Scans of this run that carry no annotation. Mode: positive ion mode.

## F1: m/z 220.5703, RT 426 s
97.0614 [4]  105.0292 [60]  160.9893 [26]  165.9919 [4]  178.9983 [15]
184.0009 [6]  197.0115 [31]  198.0130 [4]  211.0223 [6]  215.0211 [100]
216.0274 [5]

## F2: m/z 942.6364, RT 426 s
131.0657 [11]  133.0817 [49]  134.0862 [11]  175.0951 [11]  177.1091 [47]
209.1145 [7]  221.1387 [8]  247.2039 [12]  291.2287 [47]  317.2480 [8]
365.1305 [14]  925.6070 [16]  926.6025 [10]  942.6343 [100]

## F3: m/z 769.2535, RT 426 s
133.0835 [6]  184.0698 [24]  305.2444 [4]  323.0821 [5]  365.1354 [15]
399.1133 [7]  427.1051 [100]  428.1090 [18]  429.1094 [5]  445.1138 [46]
446.1181 [12]

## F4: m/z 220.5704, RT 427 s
95.0590 [10]  97.0113 [7]  105.0292 [93]  106.0332 [28]  146.9979 [8]
160.9908 [9]  162.0762 [9]  165.0733 [9]  178.9966 [31]  197.0084 [45]
199.0131 [17]  199.0401 [18]  200.0094 [8]  215.0190 [100]

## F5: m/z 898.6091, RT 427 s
131.0670 [8]  133.0824 [49]  147.0795 [8]  175.0990 [11]  177.1099 [30]
247.2058 [17]  265.1620 [11]  291.2290 [43]  292.2315 [12]  335.2555 [7]
365.1359 [10]  881.5750 [25]  882.5930 [12]  898.6147 [100]

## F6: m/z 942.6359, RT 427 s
89.0575 [11]  117.0889 [11]  132.0703 [10]  133.0810 [51]  135.0836 [8]
177.1083 [24]  221.1345 [11]  291.2253 [18]  351.1886 [8]  353.2165 [10]
365.1301 [38]  925.6008 [21]  926.6147 [13]  942.6297 [100]

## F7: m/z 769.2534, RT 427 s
163.0746 [6]  184.0710 [23]  323.0797 [5]  365.1321 [12]  366.1351 [6]
399.1091 [16]  427.1053 [100]  428.1068 [23]  429.1109 [7]  445.1167 [45]
446.1198 [13]  767.5112 [4]

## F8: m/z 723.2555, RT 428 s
184.0703 [7]  365.1326 [10]  381.1084 [100]  382.1118 [23]  383.1095 [11]

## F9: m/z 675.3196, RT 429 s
149.0566 [10]  163.0726 [55]  164.0752 [8]  241.2133 [5]  337.1015 [28]
337.2026 [5]  343.1541 [4]  351.1808 [9]  365.1341 [100]  369.1937 [17]
675.3188 [13]

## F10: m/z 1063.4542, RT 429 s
365.1344 [7]  721.3042 [100]  722.3069 [45]  723.3112 [9]  725.3087 [5]
739.3193 [49]  740.3295 [13]  741.3264 [5]  1059.7007 [5]  1060.7029 [9]
1061.7164 [5]

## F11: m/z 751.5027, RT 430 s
133.0798 [14]  134.0817 [8]  163.0697 [14]  177.1080 [16]  221.1369 [10]
261.2215 [8]  291.2317 [12]  305.2479 [11]  365.1352 [19]  411.1295 [25]
747.5632 [11]  749.4451 [12]  749.5093 [31]  751.5135 [100]

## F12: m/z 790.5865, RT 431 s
133.0830 [100]  175.0981 [18]  177.1088 [68]  184.0695 [41]  221.1385 [20]
265.1589 [16]  283.1744 [12]  315.2862 [24]  365.1339 [16]  445.2289 [26]
773.5636 [32]  787.4604 [22]  788.4733 [12]  790.5892 [74]

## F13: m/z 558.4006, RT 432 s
89.0559 [22]  109.0953 [24]  133.0811 [100]  175.0924 [20]  177.1110 [82]
307.2577 [21]  309.1901 [21]  321.2747 [33]  405.3652 [24]  419.3853 [37]
435.3426 [20]  449.3610 [24]  463.3830 [21]  543.4785 [69]

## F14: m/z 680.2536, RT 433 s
337.1018 [32]  338.1049 [7]  365.1338 [100]  366.1379 [21]

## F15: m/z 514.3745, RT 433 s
89.0543 [26]  97.0944 [9]  117.0857 [8]  133.0833 [100]  163.0715 [9]
175.0924 [12]  177.1077 [53]  221.1342 [34]  309.1844 [9]  327.1941 [11]
333.1876 [13]  362.1212 [19]  375.1939 [10]  504.1363 [9]

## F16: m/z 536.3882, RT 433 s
89.0555 [17]  111.1107 [12]  133.0819 [100]  134.0860 [23]  144.0709 [16]
163.0735 [14]  177.1096 [74]  210.1135 [18]  221.1363 [17]  267.1846 [14]
283.1754 [11]  315.2827 [11]  333.1853 [13]  362.1248 [21]

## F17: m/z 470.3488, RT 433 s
89.0545 [32]  127.1442 [11]  133.0829 [100]  134.0862 [17]  175.0898 [17]
177.1069 [80]  221.1324 [15]  256.0849 [12]  283.1732 [13]  312.1390 [11]
377.2081 [11]  411.1320 [14]  451.3516 [18]  468.3152 [11]

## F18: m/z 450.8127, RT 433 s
85.0930 [14]  133.0831 [100]  134.0883 [17]  177.1092 [41]  178.1106 [19]
241.2134 [67]  283.0947 [25]  283.1674 [17]  375.2638 [16]  377.2262 [14]
413.2923 [16]  433.1981 [23]  434.1987 [15]  449.2854 [21]

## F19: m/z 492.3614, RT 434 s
89.0561 [22]  117.0850 [10]  133.0803 [100]  161.1218 [14]  163.0747 [9]
177.1083 [55]  178.1099 [10]  221.1355 [21]  265.1659 [9]  283.1676 [17]
284.1716 [12]  289.1747 [11]  315.2863 [9]  333.1880 [13]

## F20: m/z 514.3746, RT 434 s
89.0546 [29]  133.0816 [100]  175.0945 [24]  177.1096 [78]  195.1160 [12]
221.1347 [43]  239.1431 [19]  257.2463 [21]  283.1721 [35]  327.2015 [22]
363.1320 [13]  371.2322 [12]  495.3828 [21]  512.4194 [11]

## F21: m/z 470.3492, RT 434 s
87.0415 [10]  89.0528 [13]  117.0862 [13]  133.0815 [100]  177.1105 [70]
219.1173 [13]  221.1374 [20]  227.1343 [10]  283.1740 [19]  289.1627 [11]
333.1881 [13]  362.2116 [14]  415.2646 [9]  449.1566 [14]

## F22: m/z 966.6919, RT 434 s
87.0373 [6]  133.0823 [20]  161.1118 [9]  175.0922 [8]  177.1091 [33]
183.2075 [9]  221.1330 [15]  227.2357 [8]  271.2633 [7]  315.2879 [6]
691.3868 [7]  949.6570 [11]  950.6603 [8]  966.6919 [100]

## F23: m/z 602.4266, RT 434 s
89.0559 [7]  133.0820 [13]  144.0742 [7]  177.1098 [19]  261.1077 [13]
365.1334 [100]  366.1354 [27]  367.3324 [4]  385.3425 [6]

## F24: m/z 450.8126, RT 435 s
89.0539 [38]  117.0857 [25]  133.0815 [90]  177.1090 [90]  201.1658 [23]
221.1378 [34]  239.1049 [44]  241.2154 [100]  283.0916 [53]  283.1730 [38]
289.1619 [27]  308.2977 [47]  377.2032 [39]  433.1887 [74]

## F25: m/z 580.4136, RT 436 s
89.0551 [24]  133.0815 [100]  144.0716 [14]  166.0876 [12]  177.1091 [61]
199.1221 [14]  221.1323 [19]  241.2104 [16]  301.1382 [19]  309.1886 [15]
337.1003 [18]  365.1377 [11]  578.3355 [13]  580.4189 [12]

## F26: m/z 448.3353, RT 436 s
89.0545 [34]  115.0736 [11]  133.0835 [100]  146.0874 [14]  149.0686 [11]
177.1064 [86]  239.0680 [14]  283.0921 [12]  283.1705 [24]  333.1839 [11]
337.2002 [12]  375.2293 [18]  393.2033 [12]  433.1919 [15]

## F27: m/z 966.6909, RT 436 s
89.0552 [14]  111.1114 [7]  131.0656 [13]  133.0822 [41]  175.0962 [8]
177.1087 [37]  183.2089 [19]  221.1353 [16]  265.1625 [10]  315.2798 [8]
316.2926 [8]  949.6749 [20]  950.6713 [16]  966.6925 [100]

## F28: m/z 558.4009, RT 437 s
89.0552 [29]  133.0815 [100]  149.0562 [60]  163.0730 [80]  177.1097 [82]
183.2069 [12]  193.0814 [14]  221.1342 [16]  239.1477 [20]  283.1754 [16]
307.1190 [13]  309.1892 [12]  333.1903 [17]  365.1567 [31]

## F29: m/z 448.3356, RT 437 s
87.0392 [11]  89.0546 [23]  133.0821 [100]  134.0844 [7]  149.0514 [8]
149.1283 [8]  175.0946 [11]  177.1101 [44]  221.1368 [19]  223.1497 [8]
283.1744 [10]  415.1748 [8]  433.1924 [12]  437.2273 [12]

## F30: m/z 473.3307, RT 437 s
89.0550 [49]  133.0818 [100]  134.0853 [15]  175.0942 [11]  177.1085 [46]
183.2072 [17]  221.1331 [33]  251.0540 [15]  271.2603 [13]  289.1572 [17]
310.3123 [11]  333.1920 [16]  371.2253 [12]  375.1961 [13]

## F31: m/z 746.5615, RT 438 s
89.0548 [34]  117.0870 [12]  131.0649 [8]  133.0820 [100]  134.0857 [7]
177.1096 [58]  178.1107 [7]  184.0696 [55]  221.1365 [10]  315.2875 [12]
435.1751 [12]  547.3302 [10]  729.5380 [21]  746.5606 [43]

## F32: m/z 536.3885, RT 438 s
89.0562 [17]  133.0814 [100]  155.0957 [9]  177.1089 [77]  178.1092 [10]
183.2070 [9]  221.1350 [39]  261.1070 [29]  265.1588 [10]  283.1737 [19]
309.1860 [10]  333.1826 [11]  337.1964 [9]  419.2240 [11]

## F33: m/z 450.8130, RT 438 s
89.0548 [23]  97.0956 [21]  133.0821 [100]  149.0564 [29]  177.1090 [74]
221.1333 [23]  239.1465 [22]  241.2154 [60]  283.1791 [22]  333.1865 [47]
375.1946 [22]  377.2129 [21]  415.1820 [30]  433.1953 [22]

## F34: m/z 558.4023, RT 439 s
89.0535 [19]  133.0823 [98]  149.0562 [82]  163.0716 [100]  177.1092 [52]
193.0844 [21]  221.1342 [29]  271.2586 [13]  283.1711 [21]  307.1145 [15]
337.1012 [12]  365.1609 [25]  371.2312 [13]  450.2804 [23]

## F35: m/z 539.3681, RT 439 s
89.0552 [21]  133.0818 [100]  144.0740 [13]  177.1088 [60]  221.1344 [18]
241.2132 [52]  261.1082 [43]  271.2596 [11]  283.1709 [18]  333.1870 [13]
355.2194 [13]  357.2428 [13]  377.2140 [22]  537.2650 [12]

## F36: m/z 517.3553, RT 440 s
89.0551 [27]  133.0814 [96]  161.1180 [13]  166.0855 [17]  177.1086 [84]
221.1315 [12]  239.1460 [14]  283.1763 [18]  289.1599 [24]  309.1897 [14]
333.1874 [23]  375.1981 [12]  515.1666 [20]  515.3673 [100]

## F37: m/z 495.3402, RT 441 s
89.0543 [24]  133.0826 [88]  177.1085 [100]  178.1142 [23]  221.1336 [35]
241.2094 [23]  265.1618 [16]  275.1487 [14]  283.1712 [23]  289.1572 [12]
309.1378 [13]  333.1865 [27]  377.2095 [19]  481.2610 [13]

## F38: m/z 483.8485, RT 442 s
89.0547 [18]  133.0807 [100]  166.0784 [7]  177.1091 [44]  178.1149 [7]
195.1217 [7]  221.1337 [8]  239.1451 [10]  271.2598 [7]  283.1719 [59]
329.1999 [8]  333.1866 [7]  465.3782 [33]  466.3777 [16]

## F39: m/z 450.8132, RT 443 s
89.0551 [33]  133.0821 [100]  134.0855 [16]  144.0743 [10]  149.0581 [10]
177.1103 [44]  221.1371 [23]  241.2184 [15]  283.1734 [16]  289.1593 [13]
333.1813 [13]  334.1897 [8]  375.1994 [9]  377.2150 [15]

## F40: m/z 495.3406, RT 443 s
89.0539 [33]  124.0768 [15]  131.0653 [11]  133.0818 [100]  144.0744 [14]
177.1085 [76]  221.1354 [21]  239.1476 [14]  241.2128 [21]  283.1765 [29]
289.1580 [11]  327.1990 [12]  333.1848 [15]  375.1964 [18]

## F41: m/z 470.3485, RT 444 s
89.0545 [24]  102.0613 [16]  117.0860 [12]  131.0663 [12]  133.0818 [95]
175.0930 [13]  177.1088 [100]  178.1084 [9]  183.2059 [15]  195.1244 [8]
221.1335 [18]  239.1462 [9]  283.1761 [21]  333.1852 [15]

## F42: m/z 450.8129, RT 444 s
89.0548 [20]  133.0827 [100]  173.1302 [17]  175.0905 [17]  177.1069 [79]
178.1142 [18]  221.1402 [14]  283.1719 [37]  289.1603 [21]  333.1845 [30]
375.1961 [14]  377.2133 [13]  433.1955 [14]  437.2369 [16]

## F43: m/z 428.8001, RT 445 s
89.0556 [51]  127.1433 [26]  133.0818 [100]  177.1079 [76]  203.1032 [29]
221.1357 [33]  289.1638 [21]  309.1877 [23]  333.1872 [54]  334.1901 [23]
377.2153 [33]  393.2079 [26]  406.2587 [29]  419.2309 [31]

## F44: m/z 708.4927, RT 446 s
133.0877 [2]  184.0652 [2]  365.1341 [18]  366.1367 [4]  708.4935 [100]

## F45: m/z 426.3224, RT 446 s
89.0553 [69]  102.0631 [22]  103.0343 [14]  133.0820 [100]  177.1080 [99]
180.9823 [17]  221.1429 [14]  277.0915 [24]  289.1570 [19]  333.1859 [33]
371.2239 [19]  406.2566 [24]  415.2549 [14]  424.1847 [48]

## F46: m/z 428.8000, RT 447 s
89.0552 [27]  121.0987 [13]  127.1434 [18]  133.0809 [100]  135.1136 [13]
161.0939 [16]  173.0750 [14]  175.0888 [13]  177.1084 [46]  221.1364 [43]
324.3199 [30]  333.1931 [34]  375.2036 [12]  393.2095 [16]

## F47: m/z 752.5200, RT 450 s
751.4042 [1]  751.5153 [100]  752.5190 [41]

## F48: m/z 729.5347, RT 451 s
89.0559 [29]  133.0810 [80]  177.1077 [100]  183.2070 [37]  184.0697 [42]
227.1980 [17]  271.2591 [25]  337.2709 [22]  338.2748 [21]  339.2883 [28]
399.2283 [17]  663.4688 [33]  726.4656 [31]  727.4706 [17]

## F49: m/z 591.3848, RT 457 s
149.0529 [2]  195.1130 [1]  251.0754 [2]  265.2556 [1]  277.0903 [2]
301.2825 [1]  337.1008 [3]  365.1407 [1]  367.3505 [2]  412.3423 [2]
437.2295 [1]  547.3624 [2]  589.3941 [17]  591.3849 [100]

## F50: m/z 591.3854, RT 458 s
161.0863 [1]  164.9133 [1]  219.0922 [2]  235.1321 [1]  261.1037 [1]
277.1745 [2]  383.1007 [1]  394.3510 [2]  412.3427 [2]  430.3540 [1]
547.3599 [2]  548.3452 [1]  589.3876 [21]  591.3856 [100]

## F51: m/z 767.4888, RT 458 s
133.0804 [5]  184.0713 [48]  227.1961 [5]  305.2461 [4]  309.2769 [5]
337.1081 [8]  351.1619 [6]  367.3506 [7]  421.2344 [4]  591.3958 [4]
631.4241 [5]  708.4935 [5]  765.5336 [29]  767.4897 [100]

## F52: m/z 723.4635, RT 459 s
89.0617 [2]  109.0943 [3]  133.0826 [3]  149.0558 [2]  184.0497 [2]
184.0726 [18]  185.0680 [3]  309.2735 [2]  383.2505 [2]  385.2769 [2]
720.4814 [2]  721.1710 [2]  721.5049 [19]  723.4625 [100]

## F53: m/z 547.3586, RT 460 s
117.0903 [4]  125.0902 [3]  187.0821 [3]  203.1148 [3]  233.0692 [5]
311.2547 [3]  337.1003 [35]  338.1073 [6]  371.2616 [4]  487.3608 [9]
503.3197 [6]  529.3743 [7]  545.3685 [53]  547.3587 [100]

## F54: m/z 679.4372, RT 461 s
337.1035 [40]  338.1050 [7]  365.1322 [100]  366.1349 [17]  677.4770 [14]
679.4374 [82]

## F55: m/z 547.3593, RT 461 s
165.1271 [4]  179.1410 [4]  223.0993 [4]  233.0758 [12]  277.1006 [5]
318.1763 [4]  332.2142 [4]  337.1020 [34]  338.1058 [4]  415.2752 [8]
435.2277 [4]  503.3138 [6]  545.3629 [94]  547.3576 [100]

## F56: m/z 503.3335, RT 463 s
89.0188 [7]  227.1243 [6]  233.0701 [12]  259.0323 [6]  319.1378 [7]
327.1889 [7]  346.1362 [6]  443.3375 [8]  445.2284 [7]  485.3486 [8]
500.3743 [10]  501.2433 [8]  501.3389 [100]  503.3374 [78]

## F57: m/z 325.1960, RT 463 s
105.0401 [9]  107.0801 [7]  116.9803 [7]  149.0459 [8]  164.9998 [9]
169.0169 [9]  183.0341 [7]  184.2022 [16]  186.1020 [8]  186.2184 [100]
187.2209 [7]  245.1389 [7]  309.2036 [14]  325.1967 [58]

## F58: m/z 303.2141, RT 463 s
71.0076 [11]  89.0190 [100]  99.0021 [54]  111.1107 [7]  128.9792 [6]
155.0616 [10]  165.0395 [6]  173.0475 [9]  178.9966 [8]  208.9277 [8]
214.0006 [5]  216.1287 [8]  273.0978 [7]  301.1741 [8]

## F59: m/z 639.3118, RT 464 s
325.1961 [100]  326.1991 [16]  337.1029 [81]  338.1050 [21]  341.1677 [5]
636.4123 [7]  637.4116 [6]

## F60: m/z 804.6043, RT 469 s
133.0811 [100]  177.1098 [79]  184.0712 [20]  197.2251 [21]  221.1342 [41]
285.2751 [17]  309.2796 [22]  310.2816 [15]  329.3059 [35]  367.3553 [27]
445.2337 [29]  787.5712 [46]  788.5880 [19]  804.6003 [85]

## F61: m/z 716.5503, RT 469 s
89.0527 [16]  133.0808 [69]  134.0847 [9]  141.1580 [9]  177.1075 [38]
184.0705 [100]  309.2721 [14]  337.1011 [15]  355.2794 [14]  367.3526 [11]
503.3136 [15]  699.5539 [10]  700.5342 [11]  716.5455 [17]

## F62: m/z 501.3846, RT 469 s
133.0846 [2]  135.1141 [3]  223.1310 [3]  237.2210 [3]  239.0000 [3]
301.2064 [3]  364.2508 [4]  419.2470 [3]  441.3242 [4]  443.3403 [6]
466.3540 [3]  485.3578 [3]  499.3690 [32]  501.3790 [100]

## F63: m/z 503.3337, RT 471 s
301.2061 [4]  443.3334 [10]  485.3422 [11]  501.3362 [58]  501.3768 [100]
503.3365 [28]

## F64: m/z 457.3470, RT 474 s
109.0925 [3]  133.0920 [3]  154.0769 [2]  167.0798 [4]  175.1510 [2]
185.0938 [3]  247.1877 [2]  283.2390 [3]  373.2193 [2]  397.2843 [2]
399.3113 [9]  441.3094 [4]  455.3307 [6]  457.3479 [100]

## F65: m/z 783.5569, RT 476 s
184.0708 [14]  355.2798 [100]  356.2823 [20]  451.2660 [24]  452.2677 [8]

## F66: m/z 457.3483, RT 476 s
119.0794 [5]  175.1107 [4]  189.1627 [10]  207.1694 [10]  215.1413 [9]
229.1541 [13]  230.1570 [6]  231.1679 [4]  233.1507 [11]  247.1622 [5]
437.3326 [11]  441.3155 [4]  455.3433 [7]  457.3460 [100]

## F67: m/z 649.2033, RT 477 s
149.0556 [16]  337.1023 [100]  338.1082 [13]  365.1346 [9]  649.2014 [64]

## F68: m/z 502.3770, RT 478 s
97.0971 [3]  149.0576 [3]  177.1074 [4]  257.0546 [3]  261.1107 [4]
311.2432 [4]  393.0921 [3]  430.3932 [3]  499.2838 [6]  499.3728 [69]
499.7127 [3]  500.2697 [3]  500.3789 [51]  502.3789 [100]

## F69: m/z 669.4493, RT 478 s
117.0878 [11]  133.0817 [39]  177.1080 [28]  221.1358 [7]  265.1621 [11]
309.2738 [12]  325.1969 [35]  326.1974 [10]  329.3057 [8]  355.2801 [100]
356.2852 [16]  365.1343 [54]  459.2791 [11]  655.4940 [20]

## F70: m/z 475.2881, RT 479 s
109.0955 [8]  123.0015 [40]  141.0137 [100]  142.0202 [7]  151.0011 [5]
159.0244 [40]  160.0288 [5]  169.0109 [69]  187.0195 [84]  197.0061 [13]
215.0157 [16]  225.0746 [10]  233.0226 [5]  251.0442 [5]

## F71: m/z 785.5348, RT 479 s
177.1073 [5]  184.0702 [41]  307.2619 [8]  309.2795 [7]  310.2816 [4]
355.2773 [5]  497.2705 [100]  498.2710 [25]  499.2778 [8]

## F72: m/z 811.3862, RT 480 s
133.0820 [8]  184.0702 [56]  307.2608 [9]  309.2707 [5]  337.1026 [13]
497.2694 [100]  498.2709 [25]  809.5592 [6]

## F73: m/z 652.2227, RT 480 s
337.1026 [100]  338.1059 [18]  365.1330 [18]  649.2013 [5]

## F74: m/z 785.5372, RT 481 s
89.0552 [7]  117.0877 [7]  177.1050 [13]  184.0690 [100]  184.1008 [6]
185.0717 [10]  307.2591 [11]  309.2785 [22]  310.2852 [9]  337.0992 [7]
356.2887 [6]  497.2693 [75]  498.2749 [19]  783.5187 [7]

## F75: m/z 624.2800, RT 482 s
105.0288 [15]  163.0721 [100]  164.0763 [9]  311.2533 [13]  325.1985 [8]
337.1009 [48]  338.1055 [10]

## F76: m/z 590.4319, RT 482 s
165.0465 [3]  169.0222 [4]  174.0715 [3]  177.1115 [5]  194.7858 [4]
243.2075 [3]  293.1829 [3]  313.2419 [3]  337.1013 [16]  365.1371 [3]
393.3518 [3]  411.3577 [18]  412.3567 [11]  590.4305 [100]

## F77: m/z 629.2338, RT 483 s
133.0816 [6]  164.0727 [4]  261.1070 [30]  262.1162 [4]  287.0869 [4]
325.1984 [8]  337.0999 [6]  338.1054 [5]  409.1248 [31]  410.1274 [13]
415.2532 [4]  507.1968 [9]  508.1980 [5]  629.2328 [100]

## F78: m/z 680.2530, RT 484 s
337.1023 [46]  338.1055 [10]  365.1342 [100]  366.1378 [20]  367.1363 [4]
677.4781 [16]  678.4818 [6]

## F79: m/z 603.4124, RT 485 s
89.0565 [20]  133.0831 [23]  141.1629 [15]  177.1072 [19]  213.0461 [19]
261.1082 [27]  311.2489 [13]  337.1017 [23]  353.2084 [15]  365.1350 [100]
366.1365 [21]  503.2897 [16]  601.4048 [81]  603.4038 [54]

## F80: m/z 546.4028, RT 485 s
121.0957 [4]  133.0810 [6]  195.1092 [4]  233.0776 [12]  259.1991 [4]
261.0953 [4]  267.1280 [5]  273.1874 [4]  297.1748 [6]  337.1023 [69]
338.1157 [6]  339.1951 [4]  355.2180 [5]  546.4048 [100]

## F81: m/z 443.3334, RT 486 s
121.0611 [8]  122.0398 [3]  123.0749 [8]  151.0698 [4]  167.0674 [11]
173.0935 [4]  175.1092 [4]  191.1067 [5]  193.0735 [3]  195.0626 [10]
213.0778 [5]  251.1277 [3]  291.2255 [4]  443.3331 [100]

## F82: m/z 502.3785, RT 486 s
91.0499 [2]  106.0280 [2]  107.0752 [2]  128.0411 [2]  151.0452 [2]
189.0820 [2]  207.1032 [2]  249.1238 [2]  321.2223 [2]  350.3646 [2]
464.3657 [2]  499.3729 [29]  500.3775 [21]  502.3781 [100]

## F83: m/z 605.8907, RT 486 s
124.9964 [12]  133.0846 [19]  163.0700 [20]  177.1097 [14]  311.2579 [36]
337.0998 [16]  365.1355 [100]  366.1372 [22]  395.3633 [21]  455.1661 [12]
594.8990 [12]  597.3802 [29]  603.3945 [12]  603.4254 [16]

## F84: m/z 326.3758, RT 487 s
184.2012 [3]  186.2173 [74]  187.2226 [6]  326.3750 [100]

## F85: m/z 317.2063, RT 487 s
105.0290 [100]  106.0345 [9]  149.0560 [73]  149.0961 [4]  150.0596 [14]

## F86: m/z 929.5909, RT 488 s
133.0784 [9]  307.2589 [7]  309.2719 [10]  337.1017 [44]  338.1058 [9]
365.1340 [11]  451.2750 [5]  499.3680 [27]  500.3722 [6]  501.3812 [7]
908.6206 [9]  909.6109 [9]  927.4589 [7]  929.5895 [100]

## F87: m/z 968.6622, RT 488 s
133.0801 [17]  141.1575 [16]  229.2121 [14]  305.2585 [9]  307.2578 [16]
309.2760 [38]  370.2430 [10]  395.3643 [30]  396.3660 [12]  591.3436 [10]
723.4159 [11]  951.6321 [100]  952.6381 [94]  953.6365 [15]

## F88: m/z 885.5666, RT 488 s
175.0925 [5]  203.1224 [4]  227.1220 [4]  283.2700 [5]  307.2591 [5]
308.2609 [6]  311.2959 [4]  337.1010 [4]  489.3374 [7]  541.3011 [4]
864.6027 [5]  865.5807 [6]  883.5895 [5]  885.5635 [100]

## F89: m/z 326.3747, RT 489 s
85.0948 [3]  136.0837 [3]  184.2039 [7]  186.2175 [61]  187.2206 [11]
305.2088 [3]  326.3747 [100]

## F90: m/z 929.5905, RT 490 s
133.0811 [6]  184.0698 [6]  281.2406 [5]  307.2588 [10]  309.2726 [6]
337.1016 [25]  451.2609 [7]  497.3541 [8]  499.3763 [26]  500.3816 [10]
908.6137 [9]  909.6169 [15]  927.4580 [8]  929.5903 [100]

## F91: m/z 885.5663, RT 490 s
133.0828 [7]  177.1068 [7]  189.1248 [4]  221.1337 [8]  227.1270 [5]
237.1288 [5]  307.2588 [11]  309.2764 [11]  337.1044 [4]  451.2714 [10]
455.3434 [13]  577.3863 [4]  883.5410 [6]  885.5657 [100]

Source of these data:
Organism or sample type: Homo sapiens
MS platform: maXis
Study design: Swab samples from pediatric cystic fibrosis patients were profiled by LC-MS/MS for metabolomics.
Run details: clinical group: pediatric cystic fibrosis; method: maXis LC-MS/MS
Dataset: Pediatric CF samples
Repository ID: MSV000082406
